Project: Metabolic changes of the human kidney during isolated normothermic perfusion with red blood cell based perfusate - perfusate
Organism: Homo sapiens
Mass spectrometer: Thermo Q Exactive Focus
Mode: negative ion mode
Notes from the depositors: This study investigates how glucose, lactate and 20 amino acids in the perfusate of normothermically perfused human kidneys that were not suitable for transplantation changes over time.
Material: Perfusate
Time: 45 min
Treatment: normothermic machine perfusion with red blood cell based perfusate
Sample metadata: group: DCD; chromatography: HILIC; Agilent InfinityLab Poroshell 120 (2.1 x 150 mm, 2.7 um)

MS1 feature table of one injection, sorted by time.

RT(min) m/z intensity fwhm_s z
1.48 383.189 9.4e4 3 -
1.48 389.291 8.8e4 11 -
1.48 449.043 8.3e4 3 -
1.48 447.297 8.3e4 3 -
1.48 449.313 8.3e4 3 -
1.48 361.287 8.1e4 2 -
1.48 242.038 7.9e4 3 -
1.48 397.368 7.9e4 4 -
1.48 182.009 7.1e4 16 -
1.48 330.919 6.4e4 3 -
1.48 113.926 6.3e4 4 -
1.48 201.023 6.1e4 11 -
1.48 152.986 6.1e4 9 -
1.48 194.093 5.5e4 74 -
1.48 521.315 5.2e4 3 -
1.48 208.926 4.7e4 9 -
1.48 118.933 4.7e4 2 -
1.48 409.368 4.4e4 4 -
1.48 308.176 3.9e4 3 -
1.48 327.254 3.1e5 5 1
1.48 300.025 3.0e5 4 -
1.48 315.058 2.2e5 6 -
1.48 301.023 2.1e5 4 -
1.48 245.895 1.9e5 2 -
1.48 233.155 1.7e5 27 -
1.48 445.085 1.6e5 18 -
1.48 535.473 1.6e5 3 1
1.48 355.158 1.5e5 2 -
1.48 375.024 1.4e5 4 -
1.48 421.281 1.4e5 2 -
1.48 273.080 1.4e5 12 -
1.48 380.032 1.4e5 3 -
1.48 318.228 1.3e5 4 -
1.48 169.834 1.3e5 64 -
1.48 317.054 1.2e5 3 3
1.48 216.880 1.2e5 40 -
1.48 295.264 1.1e5 5 -
1.48 226.007 1.1e5 5 -
1.48 559.473 1.1e5 1 -
1.48 349.205 1.1e5 2 -
1.48 357.013 1.1e5 4 -
1.48 359.047 1.0e5 5 -
1.48 509.457 1.0e5 1 -
1.48 144.045 9.5e4 9 -
1.48 226.181 9.4e4 3 -
1.48 204.981 8.8e4 13 -
1.48 495.300 8.2e4 2 -
1.48 339.254 8.1e4 4 -
1.48 125.061 8.0e4 13 -
1.48 317.037 7.7e4 2 -
1.48 417.322 7.7e4 4 -
1.48 431.033 7.6e4 4 -
1.48 243.036 7.6e4 4 -
1.48 568.334 7.5e4 3 -
1.48 205.087 7.5e4 7 -
1.48 161.072 5.3e4 8 -
1.48 439.379 5.1e4 4 -
1.49 301.006 2.2e5 4 -
1.49 389.076 1.6e5 5 -
1.49 358.242 1.1e5 1 -
1.49 433.012 9.7e4 4 -
1.49 521.083 9.1e4 4 -
1.49 377.004 7.7e4 3 -
1.49 358.993 7.2e4 3 -
1.49 397.332 7.2e4 4 -
1.49 251.202 7.1e4 3 -
1.49 218.877 6.9e4 34 -
1.49 275.202 6.5e4 2 -
1.49 389.094 5.4e4 3 -
1.49 91.022 1.7e5 4 -
1.49 538.643 1.7e5 2 -
1.49 536.627 1.6e5 2 -
1.49 349.353 1.5e5 2 -
1.49 509.605 1.5e5 1 -
1.49 249.186 1.3e5 2 -
1.49 420.419 1.0e5 1 -
1.49 131.061 7.2e4 6 -
1.49 173.072 6.9e4 26 -
1.49 155.071 6.8e4 8 -
1.49 247.171 6.3e4 2 -
1.49 270.399 6.2e4 2 -
1.49 535.618 6.1e4 1 -
1.49 150.009 5.7e4 6 -
1.49 441.359 4.3e4 2 -
1.50 182.046 2.9e5 14 -
1.50 213.186 2.8e5 2 -
1.50 508.743 2.0e5 1 -
1.50 248.080 1.9e5 2 -
1.50 243.196 1.7e5 2 -
1.50 356.171 1.6e5 2 -
1.50 257.155 1.5e5 2 -
1.50 449.364 1.4e5 2 -
1.50 425.364 1.2e5 2 -
1.50 302.984 1.2e5 2 -
1.50 287.222 1.1e5 2 -
1.50 143.071 1.1e5 3 -
1.50 249.151 9.8e4 3 -
1.50 195.139 9.5e4 4 -
1.50 178.880 8.5e4 5 -
1.50 333.207 8.1e4 2 -
